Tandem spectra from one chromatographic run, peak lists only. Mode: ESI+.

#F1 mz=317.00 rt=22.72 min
57.068, 7 / 75.025, 9 / 75.027, 7 /
90.976, 5 / 98.984, 100 / 98.988, 35 /
105.072, 5 / 121.101, 5 / 127.089, 5 /
152.062, 5 / 164.870, 5 / 174.993, 19 /
176.990, 7 / 215.023, 7

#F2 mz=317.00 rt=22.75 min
75.026, 12 / 75.028, 6 / 98.984, 100 /
98.990, 14 / 174.992, 16 / 174.996, 12 /
175.004, 6 / 215.029, 8

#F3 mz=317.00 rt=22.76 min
57.071, 4 / 59.032, 4 / 64.977, 4 /
75.026, 9 / 77.038, 4 / 98.981, 18 /
98.983, 100 / 98.985, 76 / 98.987, 48 /
152.062, 7 / 153.070, 4 / 156.968, 4 /
174.992, 9 / 176.987, 9

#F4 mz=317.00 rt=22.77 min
90.975, 5 / 98.984, 100 / 98.990, 15 /
153.070, 5 / 174.984, 5 / 174.990, 9 /
174.993, 14 / 174.996, 9 / 176.988, 7 /
266.998, 5 / 297.052, 5

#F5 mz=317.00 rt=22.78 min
75.026, 5 / 98.984, 100 / 98.990, 14 /
164.871, 5 / 174.987, 5 / 174.991, 19 /
176.991, 7 / 215.027, 7 / 281.050, 5

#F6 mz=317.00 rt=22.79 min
55.056, 5 / 75.025, 5 / 75.027, 5 /
77.039, 5 / 98.984, 100 / 98.987, 44 /
135.006, 5 / 146.912, 5 / 164.873, 12 /
174.992, 21 / 175.000, 7 / 176.988, 7 /
176.990, 7 / 251.001, 7

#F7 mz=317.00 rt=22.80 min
57.070, 6 / 75.026, 4 / 98.984, 100 /
98.987, 56 / 152.062, 4 / 174.989, 9 /
174.993, 7 / 174.997, 6 / 215.023, 4

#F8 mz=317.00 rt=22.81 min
98.981, 38 / 98.984, 100 / 98.989, 30 /
98.991, 16 / 98.993, 16 / 152.063, 14 /
164.873, 7 / 164.929, 7 / 174.989, 7 /
174.990, 7 / 174.993, 14 / 176.990, 7 /
215.029, 7 / 233.034, 9

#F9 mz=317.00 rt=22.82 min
75.029, 14 / 90.975, 7 / 98.984, 100 /
98.986, 85 / 98.989, 18 / 152.066, 4 /
153.067, 4 / 153.069, 4 / 153.072, 4 /
164.873, 4 / 174.990, 18 / 174.993, 9 /
176.984, 7 / 176.990, 9

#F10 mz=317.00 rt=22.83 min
98.984, 100 / 152.059, 5 / 164.873, 6 /
164.878, 5 / 171.079, 5 / 174.990, 9 /
174.992, 9 / 174.994, 9 / 176.986, 6

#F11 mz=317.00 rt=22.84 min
55.053, 4 / 57.070, 4 / 69.071, 4 /
71.085, 4 / 75.027, 7 / 80.973, 4 /
90.976, 4 / 98.984, 100 / 152.062, 4 /
153.068, 4 / 164.877, 7 / 164.922, 7 /
174.992, 20 / 215.026, 9

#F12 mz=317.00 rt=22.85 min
98.984, 100 / 152.061, 6 / 153.070, 6 /
174.989, 11 / 174.992, 13 / 174.994, 9 /
176.987, 7 / 176.990, 6

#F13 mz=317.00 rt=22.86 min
69.070, 8 / 83.085, 5 / 90.975, 5 /
98.983, 100 / 98.987, 49 / 98.990, 14 /
137.063, 5 / 146.910, 5 / 164.871, 12 /
164.933, 8 / 174.990, 12 / 174.994, 12 /
215.027, 10 / 254.870, 8

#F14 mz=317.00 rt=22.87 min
75.026, 12 / 98.984, 100 / 153.069, 6 /
174.990, 8 / 174.993, 16 / 174.995, 6 /
174.998, 6 / 175.001, 6 / 215.023, 8

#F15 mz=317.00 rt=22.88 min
57.069, 5 / 75.027, 8 / 90.977, 10 /
98.983, 100 / 98.985, 83 / 98.990, 20 /
98.992, 14 / 146.912, 5 / 152.062, 5 /
154.975, 5 / 174.990, 13 / 174.993, 10 /
174.999, 5 / 215.024, 8

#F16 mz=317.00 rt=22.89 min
75.025, 5 / 98.983, 96 / 98.985, 100 /
164.874, 5 / 174.990, 11 / 174.996, 13 /
176.988, 5 / 176.990, 5 / 251.048, 5

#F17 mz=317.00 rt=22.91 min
69.071, 4 / 98.980, 17 / 98.984, 100 /
98.989, 27 / 146.912, 4 / 149.026, 4 /
149.097, 4 / 153.066, 4 / 153.069, 4 /
153.070, 4 / 165.879, 4 / 174.992, 15 /
174.994, 8 / 174.996, 8

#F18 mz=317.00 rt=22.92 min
64.979, 5 / 71.084, 5 / 75.024, 5 /
75.028, 8 / 98.984, 100 / 135.002, 5 /
152.062, 8 / 174.992, 15 / 175.000, 8 /
178.888, 8 / 178.891, 8 / 215.027, 8 /
215.030, 8 / 216.025, 5

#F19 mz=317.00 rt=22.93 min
98.984, 100 / 147.913, 5 / 152.056, 5 /
152.063, 5 / 152.066, 5 / 153.068, 5 /
153.070, 5 / 164.870, 5 / 164.871, 5 /
164.875, 5 / 164.918, 5 / 164.929, 5 /
174.990, 9 / 215.028, 9

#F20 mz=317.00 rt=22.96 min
55.054, 4 / 62.983, 4 / 75.024, 4 /
75.026, 4 / 75.028, 4 / 76.996, 4 /
98.985, 100 / 111.115, 4 / 164.871, 6 /
174.989, 11 / 174.993, 13 / 174.997, 4 /
176.988, 8 / 176.990, 8

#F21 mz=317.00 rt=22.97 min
73.048, 5 / 75.027, 7 / 98.984, 100 /
98.989, 18 / 152.059, 5 / 174.989, 8 /
174.993, 10 / 174.996, 8 / 176.992, 5 /
186.912, 5 / 215.025, 7

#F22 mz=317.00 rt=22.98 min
75.029, 6 / 98.985, 100 / 174.992, 19 /
174.996, 8 / 302.305, 6

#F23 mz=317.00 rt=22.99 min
62.980, 4 / 64.978, 4 / 75.026, 9 /
98.984, 100 / 98.989, 15 / 152.063, 4 /
153.068, 4 / 164.871, 9 / 174.985, 5 /
174.992, 27 / 176.987, 4 / 176.990, 4 /
176.997, 7 / 186.912, 7

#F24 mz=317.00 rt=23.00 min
57.070, 5 / 59.031, 5 / 75.028, 5 /
98.984, 100 / 135.001, 6 / 164.873, 5 /
174.990, 11 / 174.993, 12 / 174.998, 8 /
176.987, 8 / 176.991, 5 / 176.992, 5 /
233.031, 5

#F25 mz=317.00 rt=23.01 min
75.024, 7 / 77.016, 5 / 77.037, 5 /
98.984, 100 / 146.911, 10 / 152.062, 7 /
153.074, 5 / 171.082, 5 / 174.992, 12 /
175.004, 5 / 176.983, 5 / 176.989, 7 /
178.891, 5 / 215.029, 7

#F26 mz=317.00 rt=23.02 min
69.070, 5 / 75.025, 7 / 77.038, 7 /
98.984, 100 / 109.102, 5 / 121.102, 5 /
146.916, 5 / 152.062, 5 / 152.063, 5 /
153.069, 5 / 174.992, 16 / 174.994, 9 /
176.988, 7 / 215.022, 7

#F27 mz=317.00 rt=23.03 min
59.032, 6 / 80.973, 6 / 98.983, 100 /
98.990, 14 / 153.068, 6 / 153.070, 6 /
164.871, 6 / 174.989, 19 / 174.992, 19 /
174.997, 6 / 184.887, 6 / 215.022, 7 /
215.025, 7 / 281.054, 6

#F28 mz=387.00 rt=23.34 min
267.000, 21 / 280.816, 21 / 284.811, 44 /
285.818, 21 / 286.826, 100 / 298.825, 41 /
301.817, 21 / 302.823, 36 / 316.838, 60 /
316.863, 22 / 330.813, 22 / 342.818, 33 /
352.821, 21 / 370.842, 24

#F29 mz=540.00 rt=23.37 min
438.765, 43 / 438.773, 46 / 442.760, 19 /
454.766, 31 / 454.783, 28 / 456.779, 100 /
457.774, 22 / 457.785, 19 / 472.776, 23 /
472.789, 17 / 484.799, 19 / 486.785, 52 /
486.796, 46 / 504.800, 16

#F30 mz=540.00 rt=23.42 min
438.769, 46 / 442.775, 11 / 454.759, 21 /
454.774, 19 / 454.787, 21 / 455.771, 11 /
456.781, 100 / 457.776, 16 / 470.783, 14 /
472.775, 26 / 484.731, 11 / 486.789, 42 /
487.792, 12 / 496.728, 14

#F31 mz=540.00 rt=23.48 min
438.771, 47 / 442.758, 16 / 442.769, 16 /
454.759, 22 / 454.772, 34 / 454.792, 17 /
455.769, 21 / 456.776, 100 / 457.787, 27 /
472.776, 65 / 472.784, 40 / 486.787, 75 /
490.785, 27 / 500.773, 16

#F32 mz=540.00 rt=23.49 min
436.779, 15 / 438.771, 61 / 439.771, 18 /
442.766, 32 / 454.772, 35 / 454.791, 16 /
455.769, 15 / 456.776, 100 / 457.782, 21 /
472.773, 54 / 486.789, 49 / 487.787, 15 /
500.765, 16 / 514.729, 13

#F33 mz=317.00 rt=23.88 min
73.046, 6 / 98.984, 100 / 114.902, 6 /
152.060, 7 / 152.062, 7 / 152.064, 9 /
174.993, 12 / 174.994, 12 / 176.989, 10 /
289.846, 8 / 289.853, 8 / 289.865, 6 /
290.870, 8 / 291.856, 6

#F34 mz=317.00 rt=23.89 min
98.984, 100 / 98.989, 14 / 152.061, 8 /
152.062, 8 / 153.070, 8 / 153.071, 8 /
174.987, 8 / 174.992, 20 / 176.991, 10 /
215.023, 12 / 215.027, 8 / 289.862, 14 /
290.867, 10 / 290.870, 10

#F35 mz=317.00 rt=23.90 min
98.984, 100 / 153.069, 8 / 174.991, 26 /
174.994, 19 / 176.991, 11 / 215.024, 8 /
215.026, 8 / 215.029, 8 / 228.094, 8 /
233.034, 8 / 289.846, 15 / 289.851, 11 /
289.862, 17 / 290.872, 11

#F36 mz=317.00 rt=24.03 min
98.985, 100 / 98.989, 24 / 174.987, 7 /
174.991, 13 / 174.994, 8 / 215.024, 6 /
215.027, 8 / 289.856, 8 / 290.853, 6 /
290.860, 6 / 290.865, 5 / 290.872, 13 /
290.877, 5 / 307.864, 10

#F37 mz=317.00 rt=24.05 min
59.031, 6 / 98.985, 100 / 98.989, 27 /
174.993, 14 / 174.995, 12 / 176.989, 6 /
230.891, 5 / 289.847, 7 / 289.851, 7 /
289.856, 5 / 289.870, 6 / 290.858, 6 /
290.872, 5 / 307.862, 7

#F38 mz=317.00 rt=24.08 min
59.031, 6 / 98.984, 100 / 98.990, 15 /
152.063, 8 / 174.990, 5 / 174.993, 18 /
251.047, 4 / 290.856, 7 / 290.868, 6 /
290.873, 7 / 309.818, 4

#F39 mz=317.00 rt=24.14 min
73.047, 10 / 97.100, 6 / 98.985, 100 /
98.989, 27 / 174.989, 9 / 174.992, 16 /
174.994, 12 / 174.997, 11 / 289.846, 12 /
289.851, 9 / 289.857, 7 / 290.855, 9 /
290.874, 10 / 307.857, 10

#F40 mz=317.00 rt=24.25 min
71.085, 5 / 73.044, 5 / 98.984, 100 /
153.069, 5 / 174.993, 16 / 174.995, 10 /
176.988, 9 / 215.024, 5 / 215.026, 5 /
251.048, 6 / 278.900, 5 / 289.849, 9 /
289.854, 6 / 307.858, 7

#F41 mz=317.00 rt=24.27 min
59.031, 12 / 73.046, 5 / 98.984, 100 /
100.988, 5 / 153.068, 5 / 153.070, 7 /
174.987, 7 / 174.990, 12 / 174.993, 12 /
176.990, 7 / 278.906, 7 / 289.851, 14 /
289.860, 5 / 289.862, 5

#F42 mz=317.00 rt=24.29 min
57.070, 5 / 59.030, 9 / 59.032, 6 /
73.048, 5 / 75.025, 5 / 77.037, 5 /
80.973, 5 / 98.985, 100 / 174.989, 7 /
174.991, 12 / 174.994, 12 / 174.997, 6 /
176.991, 5 / 289.849, 6

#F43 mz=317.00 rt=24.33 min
59.032, 6 / 73.046, 5 / 98.984, 100 /
153.067, 5 / 153.072, 5 / 174.991, 7 /
174.994, 17 / 176.989, 7 / 215.026, 6 /
251.001, 5 / 289.848, 11 / 289.858, 5 /
290.851, 5 / 290.872, 5

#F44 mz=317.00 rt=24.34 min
98.984, 100 / 98.987, 47 / 153.073, 16 /
174.991, 29 / 174.994, 16 / 174.997, 16 /
176.991, 10 / 215.024, 8 / 215.026, 8 /
215.027, 8 / 215.035, 8 / 254.867, 8 /
289.849, 8 / 289.858, 10

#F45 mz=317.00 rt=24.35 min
59.031, 8 / 73.045, 5 / 73.047, 6 /
77.038, 10 / 98.984, 100 / 153.065, 5 /
153.070, 5 / 174.990, 9 / 174.991, 9 /
174.995, 8 / 176.988, 6 / 215.022, 5 /
251.046, 5 / 289.852, 8

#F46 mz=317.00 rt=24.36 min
59.030, 7 / 98.983, 100 / 98.992, 22 /
152.060, 5 / 174.989, 23 / 174.993, 28 /
176.985, 9 / 176.988, 9 / 176.991, 7 /
176.996, 5 / 230.889, 9 / 289.847, 7 /
289.861, 7 / 307.856, 9

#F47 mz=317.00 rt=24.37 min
73.046, 10 / 98.984, 100 / 152.063, 7 /
174.993, 34 / 175.000, 6 / 176.988, 16 /
176.994, 7 / 212.868, 6 / 251.004, 6 /
252.995, 6 / 289.850, 8 / 289.853, 6 /
289.865, 6 / 307.855, 8

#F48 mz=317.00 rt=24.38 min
59.032, 7 / 98.984, 100 / 98.991, 16 /
153.069, 7 / 174.993, 16 / 174.996, 10 /
176.990, 7 / 212.869, 7 / 215.026, 10 /
215.030, 8 / 230.888, 7 / 278.909, 8 /
289.848, 7 / 289.853, 12

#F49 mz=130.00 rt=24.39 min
55.053, 15 / 55.934, 44 / 55.936, 29 /
56.942, 100 / 56.945, 23 / 56.947, 17 /
65.038, 26 / 65.039, 16 / 72.937, 71 /
72.939, 46 / 77.038, 34 / 79.055, 14 /
100.931, 19 / 100.934, 16

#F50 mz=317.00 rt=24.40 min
73.048, 5 / 98.985, 100 / 153.070, 6 /
174.989, 7 / 174.993, 16 / 176.988, 5 /
215.023, 5 / 289.844, 6 / 289.848, 12 /
289.851, 7 / 289.856, 6 / 289.858, 6 /
290.868, 5 / 307.858, 7

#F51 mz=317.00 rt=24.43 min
98.984, 100 / 98.987, 41 / 98.989, 16 /
152.058, 4 / 152.066, 4 / 153.069, 4 /
174.992, 10 / 174.998, 4 / 176.988, 4 /
176.990, 4 / 213.887, 6 / 289.846, 6 /
290.858, 6 / 307.860, 9

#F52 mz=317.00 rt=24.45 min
59.030, 13 / 59.035, 4 / 73.045, 7 /
77.014, 4 / 98.983, 100 / 98.991, 13 /
174.989, 9 / 174.993, 32 / 175.000, 9 /
215.028, 7 / 289.850, 13 / 289.855, 11 /
307.857, 7 / 307.862, 13

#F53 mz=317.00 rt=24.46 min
59.031, 7 / 98.984, 100 / 98.987, 41 /
98.989, 18 / 174.989, 5 / 174.990, 5 /
174.993, 25 / 174.996, 8 / 176.992, 7 /
229.100, 7 / 289.844, 13 / 289.849, 8 /
289.858, 12 / 290.858, 7

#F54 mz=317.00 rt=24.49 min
59.031, 7 / 73.048, 5 / 98.984, 100 /
174.989, 18 / 174.993, 20 / 175.000, 5 /
176.986, 6 / 176.995, 5

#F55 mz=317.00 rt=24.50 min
59.031, 7 / 98.984, 100 / 98.988, 26 /
152.059, 4 / 152.062, 7 / 153.068, 4 /
153.071, 4 / 174.993, 11 / 176.988, 4 /
176.991, 6 / 233.036, 6 / 251.047, 6 /
289.846, 7 / 289.860, 4

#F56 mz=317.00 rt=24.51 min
59.030, 5 / 77.038, 5 / 98.984, 100 /
152.062, 4 / 174.993, 16 / 176.988, 5 /
213.890, 4 / 215.029, 4 / 289.846, 4 /
289.848, 4 / 289.853, 7 / 289.858, 4 /
307.865, 4

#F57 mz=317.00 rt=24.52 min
59.032, 6 / 77.038, 5 / 98.984, 100 /
98.990, 16 / 152.062, 6 / 174.992, 23 /
174.996, 16 / 175.001, 5 / 212.881, 5 /
215.029, 5 / 268.800, 5 / 278.909, 5 /
289.851, 14 / 307.862, 8

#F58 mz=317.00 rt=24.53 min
98.985, 100 / 174.987, 5 / 174.991, 19 /
174.997, 11 / 176.988, 9 / 176.991, 6 /
307.862, 6

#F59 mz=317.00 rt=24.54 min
59.030, 8 / 98.984, 100 / 152.061, 5 /
174.992, 22 / 174.994, 17 / 174.997, 6 /
174.998, 6 / 176.991, 6 / 289.848, 5 /
289.851, 7 / 289.855, 6 / 307.860, 6

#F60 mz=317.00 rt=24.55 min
59.030, 6 / 98.984, 100 / 98.989, 21 /
98.992, 15 / 98.996, 13 / 152.063, 6 /
176.988, 8 / 215.026, 9 / 215.029, 9 /
289.848, 6 / 289.851, 9 / 289.856, 9 /
290.854, 8 / 307.860, 8

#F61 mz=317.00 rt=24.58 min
59.031, 5 / 73.046, 5 / 98.984, 100 /
152.063, 6 / 153.070, 6 / 174.989, 6 /
174.991, 19 / 174.997, 5 / 176.988, 10 /
215.024, 6 / 289.849, 6 / 289.856, 8 /
307.856, 6 / 307.861, 6

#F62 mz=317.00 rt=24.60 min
98.985, 100 / 152.062, 5 / 153.069, 4 /
174.990, 17 / 174.993, 16 / 176.988, 4 /
176.990, 4 / 176.991, 4 / 289.850, 6 /
289.855, 5 / 307.862, 4 / 307.864, 4

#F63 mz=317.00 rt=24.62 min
59.029, 4 / 73.045, 6 / 73.047, 12 /
98.984, 100 / 98.990, 14 / 152.060, 6 /
153.071, 10 / 174.990, 14 / 174.993, 14 /
215.023, 6 / 289.846, 12 / 289.856, 8 /
289.867, 4 / 290.854, 6

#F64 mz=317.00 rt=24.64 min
59.031, 8 / 98.984, 100 / 152.060, 5 /
152.065, 8 / 174.991, 18 / 174.994, 5 /
174.997, 5 / 176.988, 5 / 176.992, 5 /
215.026, 9 / 228.094, 5 / 289.846, 9 /
289.849, 8 / 289.854, 11

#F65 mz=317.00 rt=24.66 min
59.033, 5 / 73.046, 5 / 77.040, 4 /
80.973, 4 / 98.980, 14 / 98.984, 100 /
98.990, 14 / 152.061, 4 / 174.992, 17 /
174.994, 9 / 176.987, 4 / 215.026, 8 /
289.853, 7 / 289.860, 6

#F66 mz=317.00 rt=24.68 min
59.029, 7 / 98.984, 100 / 98.988, 23 /
152.064, 9 / 174.993, 15 / 174.996, 12 /
174.998, 7 / 176.988, 5 / 215.027, 7 /
289.848, 5 / 289.849, 5 / 289.851, 5 /
289.855, 5

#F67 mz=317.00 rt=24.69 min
59.031, 6 / 98.984, 100 / 153.069, 6 /
174.990, 10 / 174.993, 9 / 174.995, 9 /
176.985, 6 / 176.989, 6 / 176.994, 6 /
230.886, 6 / 251.044, 6 / 254.865, 6 /
289.842, 6 / 289.870, 7

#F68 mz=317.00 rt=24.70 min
59.032, 6 / 98.983, 100 / 98.991, 16 /
152.062, 6 / 174.989, 6 / 174.992, 24 /
174.994, 9 / 175.000, 6 / 176.988, 9 /
176.991, 6 / 215.026, 10 / 230.888, 6 /
289.849, 10 / 289.855, 10

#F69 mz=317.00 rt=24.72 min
98.985, 100 / 100.989, 7 / 152.062, 7 /
153.065, 7 / 153.070, 11 / 174.993, 31 /
174.997, 9 / 175.004, 7 / 176.990, 11 /
176.992, 11 / 176.995, 9 / 289.853, 11 /
289.860, 11 / 307.860, 13

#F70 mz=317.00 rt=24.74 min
59.031, 8 / 98.984, 100 / 174.992, 8 /
174.994, 12 / 174.997, 7 / 176.988, 7 /
278.904, 5 / 289.846, 6 / 289.849, 7 /
307.858, 6

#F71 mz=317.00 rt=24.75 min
59.030, 9 / 98.983, 100 / 98.985, 100 /
98.987, 43 / 174.991, 26 / 174.995, 24 /
174.999, 7 / 176.989, 12 / 215.026, 9 /
282.051, 9 / 289.847, 12 / 289.854, 12 /
289.859, 16 / 307.859, 16

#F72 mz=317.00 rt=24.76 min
98.985, 100 / 153.069, 7 / 164.873, 7 /
174.992, 23 / 215.023, 10 / 215.026, 7 /
215.028, 7 / 215.032, 7 / 289.846, 9 /
289.852, 9 / 289.857, 9 / 290.858, 7 /
307.861, 9 / 307.864, 7

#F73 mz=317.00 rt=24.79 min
59.030, 5 / 98.984, 100 / 153.070, 8 /
174.992, 11 / 174.995, 8 / 212.881, 5 /
215.023, 6 / 215.026, 6 / 230.891, 5 /
251.048, 10 / 289.848, 12

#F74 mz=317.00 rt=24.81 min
59.029, 7 / 59.031, 5 / 73.047, 9 /
98.984, 100 / 98.990, 17 / 100.986, 5 /
153.070, 7 / 174.989, 5 / 174.992, 13 /
176.990, 7 / 215.029, 5 / 289.846, 5 /
289.851, 7 / 307.858, 7

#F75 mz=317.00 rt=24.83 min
59.033, 5 / 98.980, 16 / 98.985, 100 /
98.989, 22 / 135.043, 5 / 152.062, 11 /
174.992, 25 / 209.880, 5 / 215.021, 5 /
215.024, 5 / 233.034, 8 / 233.037, 8 /
289.850, 8 / 307.860, 8

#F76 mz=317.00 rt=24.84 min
59.031, 10 / 98.984, 100 / 105.069, 8 /
153.066, 6 / 164.874, 6 / 168.056, 4 /
174.989, 4 / 174.993, 6 / 215.020, 6 /
283.054, 6 / 289.844, 6 / 289.848, 12 /
289.850, 12 / 307.864, 6

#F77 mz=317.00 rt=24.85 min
73.047, 5 / 77.039, 6 / 98.984, 100 /
152.061, 6 / 153.070, 8 / 174.988, 6 /
174.990, 17 / 215.027, 5 / 289.844, 5

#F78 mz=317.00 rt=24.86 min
98.984, 100 / 113.078, 6 / 152.061, 9 /
174.989, 12 / 174.992, 13 / 174.996, 7 /
176.990, 6 / 176.991, 6 / 212.869, 6 /
215.023, 6 / 215.026, 6 / 251.048, 6 /
289.848, 7 / 289.851, 7

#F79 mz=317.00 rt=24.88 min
59.031, 12 / 59.033, 4 / 75.026, 4 /
77.038, 4 / 98.984, 100 / 98.991, 14 /
151.056, 4 / 152.061, 4 / 174.986, 4 /
174.990, 5 / 174.994, 9 / 215.024, 7 /
289.848, 5 / 289.853, 7

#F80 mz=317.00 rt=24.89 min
59.032, 6 / 73.045, 4 / 75.025, 4 /
98.984, 100 / 152.060, 4 / 153.068, 6 /
168.057, 6 / 174.991, 12 / 176.988, 10 /
212.869, 4 / 215.020, 4 / 251.049, 8 /
289.849, 8 / 290.870, 6

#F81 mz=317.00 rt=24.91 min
59.031, 11 / 73.046, 6 / 80.973, 5 /
98.985, 100 / 98.989, 17 / 152.061, 5 /
153.069, 8 / 174.989, 6 / 174.993, 7 /
215.026, 6 / 289.846, 8 / 289.851, 7 /
289.860, 5 / 290.855, 5

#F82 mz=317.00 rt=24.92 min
59.031, 7 / 98.983, 100 / 98.990, 13 /
152.062, 6 / 153.070, 6 / 174.986, 6 /
174.989, 17 / 174.992, 32 / 174.997, 12 /
176.986, 9 / 176.991, 9 / 254.867, 7 /
307.853, 6 / 307.858, 12

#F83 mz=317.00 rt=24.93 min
59.029, 6 / 59.032, 9 / 69.070, 4 /
87.062, 6 / 98.984, 100 / 98.989, 18 /
153.069, 4 / 174.991, 7 / 174.993, 7 /
215.023, 6 / 289.851, 7 / 289.855, 9 /
289.877, 6 / 307.862, 6

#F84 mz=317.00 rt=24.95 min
59.032, 5 / 98.983, 100 / 99.000, 14 /
152.062, 7 / 174.989, 10 / 174.993, 27 /
176.991, 5 / 205.846, 5 / 206.865, 5 /
215.027, 10 / 228.091, 7 / 289.849, 10 /
289.853, 12 / 290.853, 10

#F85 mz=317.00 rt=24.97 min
59.031, 6 / 98.984, 100 / 152.064, 6 /
174.990, 15 / 174.993, 8 / 176.989, 8 /
215.024, 6 / 215.027, 6 / 230.886, 6 /
289.844, 6 / 289.851, 6 / 289.853, 6 /
289.865, 6 / 307.863, 6

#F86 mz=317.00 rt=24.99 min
59.030, 8 / 59.032, 8 / 98.984, 100 /
152.065, 5 / 153.072, 18 / 174.992, 10 /
174.995, 5 / 176.993, 5 / 176.994, 5 /
200.932, 5 / 215.028, 10 / 218.942, 5 /
251.047, 8 / 251.049, 8

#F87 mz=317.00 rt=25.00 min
59.031, 5 / 59.033, 5 / 73.047, 5 /
98.983, 100 / 98.989, 25 / 119.086, 5 /
152.067, 7 / 174.989, 12 / 174.996, 12 /
212.868, 7 / 215.028, 7 / 215.035, 7 /
233.037, 10 / 289.848, 10

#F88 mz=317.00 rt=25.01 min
59.032, 4 / 98.985, 100 / 152.063, 7 /
153.073, 4 / 174.992, 30 / 174.996, 15 /
176.990, 10 / 212.870, 6 / 251.050, 6 /
289.847, 9 / 289.850, 7 / 289.852, 7 /
289.862, 6 / 307.863, 6

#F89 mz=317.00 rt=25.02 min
59.030, 8 / 59.033, 5 / 77.040, 6 /
98.983, 100 / 98.988, 30 / 98.990, 17 /
152.062, 10 / 174.992, 6 / 212.873, 6 /
215.025, 6 / 289.845, 8 / 289.849, 6 /
289.852, 6 / 289.868, 5

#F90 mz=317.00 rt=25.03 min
59.031, 6 / 73.047, 5 / 98.980, 14 /
98.984, 100 / 152.062, 6 / 174.989, 8 /
174.992, 15 / 176.986, 6 / 176.990, 6 /
215.025, 6 / 233.038, 5 / 289.846, 6 /
290.858, 5

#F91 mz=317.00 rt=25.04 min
59.031, 8 / 98.984, 100 / 98.988, 32 /
152.062, 8 / 153.070, 8 / 174.989, 9 /
174.993, 20 / 174.997, 8 / 176.987, 6 /
176.991, 11 / 215.028, 8 / 251.045, 6 /
289.848, 8 / 289.850, 8

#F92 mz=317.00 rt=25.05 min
59.031, 7 / 98.985, 100 / 152.061, 7 /
153.068, 7 / 153.070, 5 / 174.991, 14 /
174.993, 12 / 174.995, 12 / 174.997, 10 /
176.990, 5 / 215.022, 5 / 259.839, 7 /
307.855, 7 / 307.861, 12

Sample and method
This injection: run type: blank; method: in-house method, reversed-phase LC-HRMS
